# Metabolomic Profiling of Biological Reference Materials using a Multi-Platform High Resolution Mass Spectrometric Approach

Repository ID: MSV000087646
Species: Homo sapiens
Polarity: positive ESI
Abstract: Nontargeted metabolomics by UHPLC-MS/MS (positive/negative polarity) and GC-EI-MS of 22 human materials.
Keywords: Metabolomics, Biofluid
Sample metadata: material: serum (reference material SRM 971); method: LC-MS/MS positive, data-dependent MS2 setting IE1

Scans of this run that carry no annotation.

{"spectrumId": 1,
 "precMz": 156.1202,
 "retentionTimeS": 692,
 "peak_list": {"63.0596": 4, "64.9536": 4, "72.9371": 9, "73.9378": 6, "77.0418": 8, "90.9472": 8, "105.0730": 100, "113.9635": 13, "114.9648": 15, "131.9740": 8, "132.9762": 8, "133.1042": 36, "150.8479": 4}}

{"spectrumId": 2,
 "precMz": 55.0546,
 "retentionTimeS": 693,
 "peak_list": {"51.0233": 2, "53.0026": 16, "53.0389": 42, "55.0545": 100}}

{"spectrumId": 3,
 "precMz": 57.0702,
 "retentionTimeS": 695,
 "peak_list": {"53.0025": 100}}

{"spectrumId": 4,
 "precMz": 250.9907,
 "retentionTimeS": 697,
 "peak_list": {"50.8965": 4, "57.0548": 6, "57.9515": 5, "107.0477": 73, "139.1353": 8, "192.0874": 8, "204.9983": 100, "205.0736": 19, "210.2280": 6, "223.0750": 12}}

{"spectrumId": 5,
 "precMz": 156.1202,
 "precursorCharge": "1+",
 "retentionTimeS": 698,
 "peak_list": {"72.9373": 10, "77.0418": 11, "90.9475": 6, "105.0729": 100, "113.9631": 5, "114.9665": 8, "132.9760": 9, "133.1039": 31}}

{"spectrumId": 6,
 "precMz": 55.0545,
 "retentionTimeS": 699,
 "peak_list": {"53.0025": 21, "53.0389": 33, "55.0545": 100}}

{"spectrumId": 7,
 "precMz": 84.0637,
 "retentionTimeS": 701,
 "peak_list": {"56.0498": 100}}

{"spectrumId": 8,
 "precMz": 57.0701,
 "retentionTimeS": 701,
 "peak_list": {"53.0025": 100}}

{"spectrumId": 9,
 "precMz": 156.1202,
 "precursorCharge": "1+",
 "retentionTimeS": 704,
 "peak_list": {"66.0652": 5, "72.9370": 10, "73.9375": 6, "77.0415": 10, "90.9479": 7, "93.0365": 5, "105.0730": 100, "113.9641": 10, "114.9651": 6, "123.0834": 6, "132.9765": 9, "133.1039": 39}}

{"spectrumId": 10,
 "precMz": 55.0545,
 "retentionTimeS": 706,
 "peak_list": {"53.0025": 17, "53.0389": 39, "55.0545": 100}}

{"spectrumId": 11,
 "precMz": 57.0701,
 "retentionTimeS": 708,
 "peak_list": {"53.0025": 100}}

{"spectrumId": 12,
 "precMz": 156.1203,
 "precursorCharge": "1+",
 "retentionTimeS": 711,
 "peak_list": {"72.9373": 8, "77.0417": 9, "90.9478": 8, "105.0731": 100, "113.9637": 8, "114.0653": 5, "114.9650": 7, "132.9760": 8, "133.1042": 37}}

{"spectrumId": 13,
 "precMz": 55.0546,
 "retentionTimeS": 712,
 "peak_list": {"51.0232": 3, "53.0025": 16, "53.0389": 40, "55.0545": 100}}

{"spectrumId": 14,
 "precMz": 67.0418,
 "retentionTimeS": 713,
 "peak_list": {"53.0026": 61, "56.1417": 31, "62.2938": 28, "63.1280": 30, "63.8317": 36, "65.0387": 100, "65.0550": 33}}

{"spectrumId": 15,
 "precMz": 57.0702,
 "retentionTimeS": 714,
 "peak_list": {"53.0026": 100}}

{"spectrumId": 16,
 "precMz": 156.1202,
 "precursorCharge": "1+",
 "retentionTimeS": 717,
 "peak_list": {"72.9370": 5, "77.0416": 8, "93.0365": 5, "101.9881": 5, "105.0729": 100, "113.9636": 9, "114.9652": 11, "121.0677": 7, "123.0831": 4, "131.9746": 6, "132.9767": 6, "133.1044": 33}}

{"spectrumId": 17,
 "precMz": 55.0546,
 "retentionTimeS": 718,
 "peak_list": {"51.0233": 3, "53.0025": 22, "53.0389": 38, "55.0545": 100}}

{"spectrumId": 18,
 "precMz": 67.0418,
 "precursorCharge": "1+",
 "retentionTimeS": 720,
 "peak_list": {"53.0025": 49, "59.2622": 29, "60.4868": 26, "65.0387": 100}}

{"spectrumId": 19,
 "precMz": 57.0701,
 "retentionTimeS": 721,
 "peak_list": {"53.0026": 100}}

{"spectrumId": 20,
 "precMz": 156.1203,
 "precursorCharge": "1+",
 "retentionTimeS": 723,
 "peak_list": {"77.0417": 11, "92.0796": 8, "93.0366": 5, "105.0730": 100, "113.9635": 7, "114.9659": 4, "118.0649": 9, "119.0731": 15, "121.0679": 6, "131.9743": 4, "132.9766": 6, "133.1042": 30}}

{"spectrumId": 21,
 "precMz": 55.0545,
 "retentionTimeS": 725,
 "peak_list": {"51.0233": 2, "53.0026": 16, "53.0389": 32, "55.0545": 100}}

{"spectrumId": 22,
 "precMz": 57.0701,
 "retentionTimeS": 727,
 "peak_list": {"53.0026": 100}}

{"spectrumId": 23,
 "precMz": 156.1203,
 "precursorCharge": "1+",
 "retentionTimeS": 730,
 "peak_list": {"72.9371": 6, "77.0417": 9, "90.9477": 5, "105.0730": 100, "113.9636": 10, "114.9659": 7, "131.9746": 7, "132.9762": 5, "133.1040": 27}}

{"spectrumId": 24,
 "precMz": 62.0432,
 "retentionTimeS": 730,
 "peak_list": {"59.5215": 4, "62.0432": 100}}

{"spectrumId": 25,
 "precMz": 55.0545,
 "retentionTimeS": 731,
 "peak_list": {"53.0025": 21, "53.0389": 41, "55.0545": 100}}

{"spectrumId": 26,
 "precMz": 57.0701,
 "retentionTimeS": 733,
 "peak_list": {"53.0026": 100}}

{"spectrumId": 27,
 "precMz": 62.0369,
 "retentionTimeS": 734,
 "peak_list": {"55.7374": 5, "62.0369": 100}}

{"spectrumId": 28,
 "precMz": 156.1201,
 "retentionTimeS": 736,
 "peak_list": {"77.0417": 6, "92.0803": 4, "100.9966": 6, "105.0730": 62, "113.9635": 7, "128.0075": 100, "133.1043": 22}}

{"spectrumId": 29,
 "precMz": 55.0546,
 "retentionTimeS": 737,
 "peak_list": {"51.0233": 3, "53.0026": 16, "53.0389": 36, "55.0546": 100}}

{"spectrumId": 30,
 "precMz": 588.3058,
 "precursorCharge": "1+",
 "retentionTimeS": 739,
 "peak_list": {"104.1069": 12, "184.0733": 100, "570.2962": 7, "588.3056": 16}}
